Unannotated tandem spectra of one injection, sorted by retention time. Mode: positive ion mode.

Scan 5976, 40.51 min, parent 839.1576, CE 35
m/z|Relative
541.8366|521
653.3748|119
714.7570|167
758.6232|1000
768.9958|556
793.1297|533
820.8862|328
824.5120|587

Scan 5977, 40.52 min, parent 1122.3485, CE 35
m/z|Relative
778.0352|372
842.5627|240
877.9393|542
879.2500|203
890.1718|1000
891.2601|191
990.0417|875
991.3530|722
1072.8130|132
1080.4926|181

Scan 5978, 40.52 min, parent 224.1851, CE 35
m/z|Relative
182.8605|1000
205.9315|46
207.0834|643

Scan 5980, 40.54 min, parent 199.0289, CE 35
m/z|Relative
83.0574|188
96.8765|271
99.0759|110
107.1016|107
125.0976|131
127.9867|128
157.8584|1000
163.0213|204
180.9486|427
190.1605|171

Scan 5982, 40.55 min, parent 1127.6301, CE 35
m/z|Relative
346.8450|1000
470.7349|566
907.3334|302

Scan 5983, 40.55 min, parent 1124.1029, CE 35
m/z|Relative
578.4974|238
792.0085|328
1051.7186|353
1106.5986|1000

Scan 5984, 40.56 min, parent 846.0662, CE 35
m/z|Relative
478.7793|59
522.1146|91
799.5579|60
822.6373|109
824.0002|1000
827.5541|169

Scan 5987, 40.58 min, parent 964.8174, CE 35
m/z|Relative
804.5157|477
923.6722|458
937.4623|341
946.0188|1000
946.8171|98
951.6849|581

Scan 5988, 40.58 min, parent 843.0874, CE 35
m/z|Relative
463.3510|391
622.5414|344
811.7825|1000
824.9645|244

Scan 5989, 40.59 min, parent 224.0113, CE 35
m/z|Relative
178.0868|51
182.8396|1000
184.0379|47
206.0923|99
207.2066|366

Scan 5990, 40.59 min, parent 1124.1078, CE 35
m/z|Relative
753.6053|626
1047.9761|172
1079.7200|625
1096.8235|1000
1105.2773|433
1108.1797|616

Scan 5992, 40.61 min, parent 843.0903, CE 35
m/z|Relative
828.9629|1000

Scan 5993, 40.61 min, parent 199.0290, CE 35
m/z|Relative
82.9469|352
96.9462|277
100.0848|224
111.0459|258
121.1272|282
139.1608|276
158.0284|906
163.1033|222
180.0899|183
181.1356|1000

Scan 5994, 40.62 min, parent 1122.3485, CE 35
m/z|Relative
657.9622|100
678.2527|90
766.2274|164
778.1869|216
790.1124|179
879.2375|168
890.1793|252
990.0441|1000
991.2853|191
1045.8851|101

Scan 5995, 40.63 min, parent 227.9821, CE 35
m/z|Relative
165.0671|48
169.9241|167
186.8445|1000
199.2540|43
209.2102|145
216.8855|47

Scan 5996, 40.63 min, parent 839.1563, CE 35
m/z|Relative
286.7209|401
467.1189|971
811.5579|480
820.9462|1000

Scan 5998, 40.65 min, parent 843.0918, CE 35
m/z|Relative
823.8085|1000

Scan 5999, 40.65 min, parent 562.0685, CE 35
m/z|Relative
236.1294|1000
518.2912|278

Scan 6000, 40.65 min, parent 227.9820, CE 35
m/z|Relative
186.9917|1000
210.1315|120

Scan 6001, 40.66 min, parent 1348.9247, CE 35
m/z|Relative
370.1364|1000

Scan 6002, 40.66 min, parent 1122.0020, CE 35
m/z|Relative
778.1134|274
779.0483|219
815.2595|111
877.9154|122
878.9274|143
890.0151|317
970.1577|131
990.1472|1000
990.9305|275
997.1465|154

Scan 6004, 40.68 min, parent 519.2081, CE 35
m/z|Relative
220.8495|220
297.0908|749
387.1555|431
392.8820|311
446.1506|614
471.0323|534
473.1285|955
477.3422|483
478.1591|712
500.9785|1000

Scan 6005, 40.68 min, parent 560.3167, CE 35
m/z|Relative
304.8471|141
442.3013|382
507.1462|995
514.1561|204
517.1514|258
543.1142|1000

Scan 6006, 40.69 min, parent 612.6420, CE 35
m/z|Relative
432.3363|168
484.2806|143
567.0707|548
569.5010|254
579.8974|306
595.1879|209
600.0605|1000
602.4929|355
603.9790|150

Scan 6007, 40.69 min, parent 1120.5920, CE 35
m/z|Relative
890.2676|1000
1053.2922|333
1055.9777|743

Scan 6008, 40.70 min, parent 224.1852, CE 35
m/z|Relative
143.2678|49
182.9054|1000
196.3389|200
200.9138|61
207.1293|835

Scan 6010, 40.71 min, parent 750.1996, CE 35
m/z|Relative
307.2380|424
462.6699|738
610.5173|760
694.0765|1000
726.9811|682

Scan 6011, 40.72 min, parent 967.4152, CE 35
m/z|Relative
867.7406|519
923.2466|1000

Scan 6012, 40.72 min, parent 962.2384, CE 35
m/z|Relative
718.5708|1000
772.1561|964
792.8073|536
799.2282|323
925.9705|646
931.8865|299

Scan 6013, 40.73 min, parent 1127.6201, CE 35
m/z|Relative
794.2668|295
1036.9802|493
1091.5110|1000

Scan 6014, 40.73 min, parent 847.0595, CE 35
m/z|Relative
355.6900|158
578.1182|504
671.3831|824
722.1757|502
757.2322|302
767.4427|181
792.7695|1000
800.5633|155
828.9573|229

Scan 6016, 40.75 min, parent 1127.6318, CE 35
m/z|Relative
833.5668|523
944.5597|1000

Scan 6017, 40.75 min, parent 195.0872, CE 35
m/z|Relative
132.9818|86
135.1320|72
137.0127|98
138.0047|1000
138.8575|100
177.0043|140
178.9089|178

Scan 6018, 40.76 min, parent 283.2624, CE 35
m/z|Relative
121.0994|99
124.9962|115
141.1728|81
149.0912|99
154.9793|147
213.0576|238
241.0555|173
247.0300|360
262.7566|192
265.2297|1000

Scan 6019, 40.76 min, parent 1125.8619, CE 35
m/z|Relative
830.3810|239
906.2693|110
918.1486|1000
1066.6384|210

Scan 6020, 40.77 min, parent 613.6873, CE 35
m/z|Relative
296.1315|592
315.9849|880
357.0851|388
445.0471|134
567.2171|1000
591.1593|600

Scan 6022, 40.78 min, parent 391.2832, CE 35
m/z|Relative
148.9527|901
149.8802|71
167.9299|1000
262.1158|274
279.2340|412
279.9708|427
304.1558|119
374.7605|404
375.4630|145

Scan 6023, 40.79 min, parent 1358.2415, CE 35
m/z|Relative
426.9759|1000
512.6879|332
545.6603|450
1128.0704|753

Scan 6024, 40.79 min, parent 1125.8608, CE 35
m/z|Relative
364.1046|818
369.8264|578
596.6898|1000

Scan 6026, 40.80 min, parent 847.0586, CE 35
m/z|Relative
267.0797|552
376.8589|603
672.5370|131
789.8616|212
792.6348|153
828.7513|1000

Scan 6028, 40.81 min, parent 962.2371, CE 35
m/z|Relative
379.9495|1000
598.8954|226
833.0396|362
902.4887|100
915.8378|225

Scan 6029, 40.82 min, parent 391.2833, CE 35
m/z|Relative
148.9988|1000
166.8909|261
167.9992|864
262.1724|243
265.1330|316
279.9905|698
346.9155|223
357.0434|191
373.7989|175
375.4095|307

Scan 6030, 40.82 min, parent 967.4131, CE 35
m/z|Relative
796.9079|120
923.5630|301
934.9473|467
964.7459|1000

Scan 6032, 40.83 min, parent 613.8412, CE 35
m/z|Relative
357.0145|291
495.9284|186
537.4800|1000
591.7064|443
595.1024|129
606.3630|86

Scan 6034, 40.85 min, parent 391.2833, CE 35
m/z|Relative
148.8941|934
150.0359|984
164.9770|159
166.8782|376
167.9378|351
182.0759|156
261.9392|276
280.1031|1000
356.2741|192
374.3592|607

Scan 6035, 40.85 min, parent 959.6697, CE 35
m/z|Relative
282.1888|1000
557.0370|999
626.1907|262
889.8903|432
913.8331|130
933.5430|406

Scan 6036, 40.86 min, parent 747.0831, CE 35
m/z|Relative
494.3572|43
600.4800|77
729.2143|1000
739.6740|104

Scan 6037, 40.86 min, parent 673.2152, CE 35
m/z|Relative
189.7940|303
515.6291|312
525.4990|237
604.0516|389
626.9929|432
628.8007|415
631.6348|275
655.1722|1000
665.0149|914

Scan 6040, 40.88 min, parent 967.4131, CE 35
m/z|Relative
580.3151|528
910.0625|196
946.5361|1000
949.8954|171

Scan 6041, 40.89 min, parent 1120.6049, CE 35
m/z|Relative
504.1432|178
767.2555|554
821.6497|115
855.9050|708
989.7958|183
990.5642|1000
1101.4683|122

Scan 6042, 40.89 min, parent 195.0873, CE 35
m/z|Relative
88.9445|43
137.8783|1000
139.0226|84
150.9256|59
153.9067|96

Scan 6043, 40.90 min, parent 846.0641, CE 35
m/z|Relative
699.6666|60
744.1242|538
783.6486|255
784.7623|163
822.6916|588
827.9096|1000
829.1866|293
833.3723|267

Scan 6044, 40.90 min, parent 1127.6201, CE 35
m/z|Relative
347.3117|459
630.7354|306
884.7300|963
1011.4989|173
1028.4640|1000
1116.9641|190

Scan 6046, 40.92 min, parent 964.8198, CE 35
m/z|Relative
281.7009|128
937.6824|1000

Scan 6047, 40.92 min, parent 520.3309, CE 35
m/z|Relative
503.2736|1000

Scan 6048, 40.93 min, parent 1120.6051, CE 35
m/z|Relative
467.7889|583
990.4739|1000

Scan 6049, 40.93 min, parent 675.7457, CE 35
m/z|Relative
405.8958|558
588.8288|379
621.0029|470
625.3240|345
626.0396|597
628.8013|423
630.0764|1000
637.4471|529
653.9594|384
657.3985|488

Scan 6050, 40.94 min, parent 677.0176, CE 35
m/z|Relative
327.1402|764
493.8112|258
597.9528|254
607.3152|93
629.0907|635
648.1080|1000

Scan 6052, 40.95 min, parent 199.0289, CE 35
m/z|Relative
83.0416|215
86.9589|87
94.9895|103
99.8608|85
107.0718|112
121.0711|102
124.9963|130
157.8549|1000
163.1189|105
181.1133|426

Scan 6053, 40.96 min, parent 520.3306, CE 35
m/z|Relative
503.2947|1000

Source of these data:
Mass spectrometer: LTQ-FT (Thermo Fisher Scientific)
Sample: a blank or control run
Data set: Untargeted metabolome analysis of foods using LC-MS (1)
